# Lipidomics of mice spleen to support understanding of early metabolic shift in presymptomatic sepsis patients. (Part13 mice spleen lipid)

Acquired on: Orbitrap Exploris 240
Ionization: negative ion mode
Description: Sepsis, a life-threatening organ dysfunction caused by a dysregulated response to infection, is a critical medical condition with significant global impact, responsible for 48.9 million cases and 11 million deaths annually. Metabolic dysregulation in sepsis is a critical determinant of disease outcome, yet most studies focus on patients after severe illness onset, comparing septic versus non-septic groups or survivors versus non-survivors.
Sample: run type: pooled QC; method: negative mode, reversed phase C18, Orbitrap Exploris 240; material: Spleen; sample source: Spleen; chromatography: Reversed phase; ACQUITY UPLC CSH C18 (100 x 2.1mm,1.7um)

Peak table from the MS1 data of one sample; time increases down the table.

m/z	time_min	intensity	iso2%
894.481	7.54	3.8e5	-
860.185	7.54	2.5e5	50
931.151	7.54	2.3e5	-
953.122	7.54	2.2e5	-
786.528	7.54	2.1e5	-
955.120	7.54	2.0e5	-
857.514	7.54	1.8e5	-
201.071	7.54	1.4e5	-
853.134	7.54	1.4e5	-
908.497	7.54	1.3e5	-
654.089	7.54	1.3e5	-
671.100	7.54	1.1e5	-
986.468	7.54	1.1e5	-
869.565	7.54	9.9e4	-
880.153	7.54	9.9e4	-
672.100	7.54	9.6e4	-
669.383	7.54	9.2e4	-
832.510	7.55	5.2e5	-
918.481	7.55	2.1e5	-
924.495	7.55	1.3e5	83
964.079	7.55	8.9e4	-
811.582	7.56	1.0e5	-
954.124	7.57	1.9e5	-
936.537	7.57	1.2e5	-
761.553	7.57	1.1e5	-
848.484	7.57	1.0e5	-
742.538	7.57	9.7e4	-
955.452	7.58	1.7e5	-
747.565	7.58	1.3e5	-
815.542	7.58	9.4e4	-
1062.476	7.59	2.8e5	-
917.542	7.59	1.4e5	-
764.544	7.59	1.0e5	-
854.522	7.61	3.7e5	-
685.151	7.61	1.7e5	66
954.509	7.61	1.2e5	-
794.530	7.62	3.4e5	-
834.566	7.62	3.0e5	-
886.519	7.62	3.0e5	-
1068.492	7.62	2.5e5	-
993.487	7.62	2.1e5	30
759.190	7.62	1.7e5	-
1061.475	7.62	1.5e5	-
948.491	7.62	1.4e5	-
1017.487	7.62	9.4e4	-
1000.505	7.63	5.8e5	24
819.550	7.63	3.3e5	-
860.518	7.63	3.0e5	-
922.492	7.63	2.2e5	-
1130.462	7.63	1.7e5	-
918.541	7.63	9.2e4	-
916.539	7.64	2.2e5	-
855.526	7.64	1.9e5	-
989.493	7.64	1.5e5	-
641.107	7.64	1.4e5	-
607.328	7.64	1.3e5	-
227.894	7.64	1.2e5	-
938.534	7.65	5.9e5	13
593.122	7.65	5.1e5	-
793.534	7.65	3.6e5	-
757.190	7.65	3.5e5	-
346.018	7.65	2.7e5	-
445.084	7.65	2.2e5	22
1007.536	7.65	1.9e5	-
887.530	7.65	1.7e5	-
1006.522	7.65	1.5e5	-
828.196	7.65	1.3e5	-
760.190	7.65	1.3e5	-
900.118	7.65	1.2e5	-
1136.481	7.65	9.5e4	-
829.193	7.66	3.5e5	62
505.051	7.66	2.5e5	30
952.096	7.66	2.1e5	63
928.506	7.66	1.4e5	-
1063.480	7.66	1.3e5	-
1016.478	7.66	1.3e5	-
923.499	7.66	1.1e5	-
950.496	7.66	9.9e4	-
820.187	7.67	4.4e5	57
882.055	7.67	1.7e5	-
858.526	7.67	1.7e5	-
990.480	7.67	1.3e5	62
847.086	7.67	1.1e5	50
920.497	7.67	1.1e5	-
862.516	7.67	1.1e5	-
955.515	7.67	1.1e5	-
1008.543	7.68	9.3e4	-
839.553	7.68	9.0e4	-
688.492	7.69	3.2e5	-
884.053	7.69	1.8e5	58
942.066	7.69	8.9e4	74
341.049	7.70	2.9e5	-
883.056	7.70	1.3e5	-
299.002	7.71	4.2e5	-
204.974	7.73	1.7e5	-
689.495	7.73	1.5e5	-
313.968	7.73	1.0e5	-
263.889	7.74	1.7e5	-
231.871	7.74	9.4e4	-
303.939	7.74	8.9e4	-
205.840	7.76	3.8e5	-
209.834	7.76	1.4e5	-
722.512	7.76	1.1e5	-
219.892	7.76	1.1e5	-
207.837	7.77	3.8e5	-
221.842	7.78	5.6e5	-
215.868	7.78	4.0e5	-
261.892	7.78	2.8e5	-
352.853	7.78	2.7e5	-
217.866	7.78	2.6e5	-
229.921	7.78	2.4e5	-
231.918	7.78	1.8e5	-
221.889	7.78	1.3e5	-
708.497	7.78	1.1e5	-
274.960	7.78	9.8e4	-
456.131	7.78	8.9e4	-
854.060	7.79	2.6e5	46
862.091	7.80	3.8e5	79
257.819	7.80	2.2e5	-
852.063	7.80	2.0e5	-
761.581	7.80	1.7e5	-
843.167	7.81	5.1e5	49
255.822	7.81	2.0e5	-
872.119	7.81	1.8e5	47
866.087	7.81	1.0e5	-
871.483	7.81	9.1e4	-
494.106	7.84	2.3e5	-
845.565	7.84	9.6e4	-
259.816	7.84	8.8e4	-
869.165	7.85	2.8e5	96
870.479	7.85	2.1e5	-
1007.149	7.85	1.1e5	79
580.494	7.85	9.2e4	-
833.188	7.86	4.5e5	58
567.088	7.86	2.4e5	40
964.549	7.86	2.0e5	-
822.468	7.86	1.0e5	-
864.162	7.86	9.8e4	-
896.562	7.87	6.1e5	18
868.465	7.87	5.7e5	-
493.242	7.87	5.5e5	-
893.155	7.87	5.1e5	72
879.193	7.87	4.0e5	66
814.539	7.87	3.5e5	19
502.137	7.87	3.4e5	-
492.109	7.87	2.6e5	-
803.105	7.87	2.4e5	64
1026.520	7.87	1.9e5	26
938.466	7.87	1.4e5	-
998.423	7.87	1.3e5	-
823.480	7.87	1.2e5	-
946.578	7.87	1.1e5	-
1004.440	7.87	1.0e5	-
318.937	7.87	9.8e4	-
852.491	7.87	8.9e4	-
958.533	7.88	3.7e5	19
773.533	7.88	3.4e5	-
936.452	7.88	2.9e5	-
874.482	7.88	2.4e5	-
818.546	7.88	2.3e5	-
512.166	7.88	2.2e5	36
521.082	7.88	1.9e5	33
836.475	7.88	1.3e5	-
880.537	7.88	1.1e5	-
310.905	7.88	1.0e5	-
796.466	7.89	1.7e5	38
1066.411	7.89	1.2e5	37
863.162	7.89	9.5e4	-
503.140	7.90	9.7e4	-
229.874	7.91	2.4e5	-
504.135	7.92	2.3e5	-
774.536	7.92	1.4e5	-
223.840	7.92	1.2e5	-
772.528	7.95	1.1e5	-
747.517	7.98	1.1e5	-
248.900	7.98	9.1e4	-
440.888	7.99	2.1e5	-
508.876	7.99	1.1e5	-
1065.212	8.01	3.0e5	-
372.901	8.01	2.2e5	-
1058.100	8.01	1.3e5	-
1076.103	8.01	1.3e5	-
434.872	8.01	1.2e5	-
378.918	8.01	1.1e5	-
502.859	8.01	1.1e5	-
1111.107	8.01	1.0e5	-
1005.153	8.01	9.0e4	-
977.230	8.02	6.9e5	73
790.538	8.02	4.7e5	-
1100.133	8.02	3.1e5	-
1028.097	8.02	3.1e5	-
995.198	8.02	2.7e5	-
1063.229	8.02	2.5e5	-
288.936	8.02	2.3e5	-
1028.192	8.02	1.8e5	-
1095.099	8.02	1.8e5	-
1048.162	8.02	1.7e5	-
986.213	8.02	1.5e5	-
1006.155	8.02	1.2e5	-
1014.228	8.02	1.1e5	-
